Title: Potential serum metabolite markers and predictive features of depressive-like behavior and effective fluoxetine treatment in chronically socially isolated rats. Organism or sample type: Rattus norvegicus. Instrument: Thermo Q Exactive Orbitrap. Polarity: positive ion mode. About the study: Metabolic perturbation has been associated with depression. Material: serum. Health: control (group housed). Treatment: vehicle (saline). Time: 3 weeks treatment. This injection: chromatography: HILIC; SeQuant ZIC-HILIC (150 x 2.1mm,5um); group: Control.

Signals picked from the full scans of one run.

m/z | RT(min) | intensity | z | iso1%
190.107 | 5.22 | 6.2e4 | - | -
147.076 | 5.22 | 6.0e4 | - | -
364.283 | 5.22 | 5.5e4 | - | -
269.074 | 5.22 | 5.1e4 | - | -
186.149 | 5.22 | 5.1e4 | - | -
115.050 | 5.22 | 4.8e4 | - | -
338.341 | 5.22 | 4.7e4 | - | -
220.100 | 5.22 | 4.7e4 | - | -
143.081 | 5.22 | 4.2e4 | - | -
170.081 | 5.22 | 3.5e4 | - | -
190.084 | 5.22 | 3.0e4 | - | -
206.065 | 5.22 | 2.8e4 | - | -
278.093 | 5.22 | 2.8e4 | - | -
211.069 | 5.28 | 1.5e6 | 1 | 7
124.112 | 5.28 | 3.7e5 | 1 | 8
137.107 | 5.28 | 1.8e5 | - | -
384.346 | 5.28 | 4.3e4 | - | -
284.131 | 5.28 | 4.3e4 | - | -
169.097 | 5.28 | 2.9e4 | - | -
154.086 | 5.28 | 2.7e4 | - | -
141.102 | 5.28 | 2.3e4 | - | -
377.145 | 5.34 | 9.9e5 | 1 | 17
253.118 | 5.34 | 5.0e5 | 1 | 12
271.128 | 5.34 | 2.1e5 | 1 | 18
269.110 | 5.34 | 1.7e5 | - | -
399.126 | 5.34 | 9.9e4 | - | -
131.016 | 5.34 | 8.1e4 | - | -
188.128 | 5.34 | 7.8e4 | - | -
227.042 | 5.34 | 5.5e4 | - | -
156.065 | 5.34 | 4.2e4 | - | -
132.011 | 5.34 | 3.4e4 | - | -
216.232 | 5.34 | 2.9e4 | - | -
233.050 | 5.34 | 2.8e4 | - | -
241.081 | 5.34 | 2.0e4 | - | -
183.068 | 5.39 | 5.0e5 | 1 | 5
206.084 | 5.39 | 2.8e5 | 1 | 8
158.117 | 5.39 | 2.2e5 | - | -
538.482 | 5.39 | 1.5e5 | - | -
138.091 | 5.39 | 1.3e5 | - | -
234.206 | 5.39 | 1.2e5 | - | -
395.144 | 5.39 | 6.6e4 | - | -
526.482 | 5.39 | 5.7e4 | - | -
165.058 | 5.39 | 5.4e4 | - | -
100.039 | 5.39 | 4.7e4 | - | -
205.050 | 5.39 | 4.2e4 | - | -
182.081 | 5.39 | 3.2e4 | - | -
85.011 | 5.39 | 3.0e4 | - | -
302.170 | 5.39 | 2.8e4 | - | -
85.040 | 5.39 | 2.6e4 | - | -
318.227 | 5.39 | 2.5e4 | - | -
174.076 | 5.39 | 2.3e4 | - | -
204.086 | 5.39 | 2.3e4 | - | -
148.036 | 5.39 | 2.0e4 | - | -
115.075 | 5.39 | 2.0e4 | - | -
512.466 | 5.45 | 4.2e5 | 1 | 36
378.320 | 5.45 | 1.0e5 | - | -
196.169 | 5.45 | 8.8e4 | - | -
160.133 | 5.45 | 6.0e4 | - | -
317.970 | 5.45 | 5.8e4 | - | -
230.011 | 5.45 | 5.7e4 | - | -
628.536 | 5.45 | 2.4e4 | - | -
582.290 | 5.45 | 2.3e4 | - | -
322.284 | 5.45 | 2.3e4 | - | -
510.451 | 5.50 | 2.0e5 | 1 | 32
210.091 | 5.50 | 6.4e4 | - | -
315.973 | 5.50 | 6.3e4 | - | -
498.451 | 5.50 | 6.3e4 | - | -
191.045 | 5.50 | 3.2e4 | - | -
151.046 | 5.50 | 2.7e4 | - | -
113.034 | 5.56 | 1.3e6 | - | -
116.070 | 5.56 | 8.4e5 | - | -
329.127 | 5.56 | 7.7e5 | 1 | 14
245.076 | 5.56 | 7.7e5 | 1 | 8
215.102 | 5.56 | 7.4e5 | 1 | 10
74.096 | 5.56 | 6.9e5 | - | -
281.106 | 5.56 | 5.1e5 | 1 | 11
86.096 | 5.56 | 4.6e5 | - | -
200.164 | 5.56 | 4.3e5 | 1 | 10
180.065 | 5.56 | 3.6e5 | - | -
86.060 | 5.56 | 3.4e5 | - | -
173.092 | 5.56 | 2.7e5 | - | -
128.070 | 5.56 | 2.6e5 | - | -
489.145 | 5.56 | 2.0e5 | - | -
225.006 | 5.56 | 1.9e5 | - | -
394.170 | 5.56 | 1.8e5 | - | -
242.032 | 5.56 | 1.7e5 | - | -
127.086 | 5.56 | 1.7e5 | - | -
484.435 | 5.56 | 1.6e5 | - | -
254.110 | 5.56 | 1.4e5 | - | -
267.058 | 5.56 | 1.4e5 | - | -
208.064 | 5.56 | 1.3e5 | - | -
550.391 | 5.56 | 7.8e4 | 1 | 42
202.053 | 5.56 | 7.4e4 | - | -
151.096 | 5.56 | 6.3e4 | - | -
130.061 | 5.56 | 5.9e4 | - | -
258.206 | 5.56 | 5.2e4 | - | -
293.112 | 5.56 | 5.1e4 | - | -
508.435 | 5.56 | 4.9e4 | - | -
257.112 | 5.56 | 4.2e4 | - | -
162.076 | 5.56 | 4.1e4 | - | -
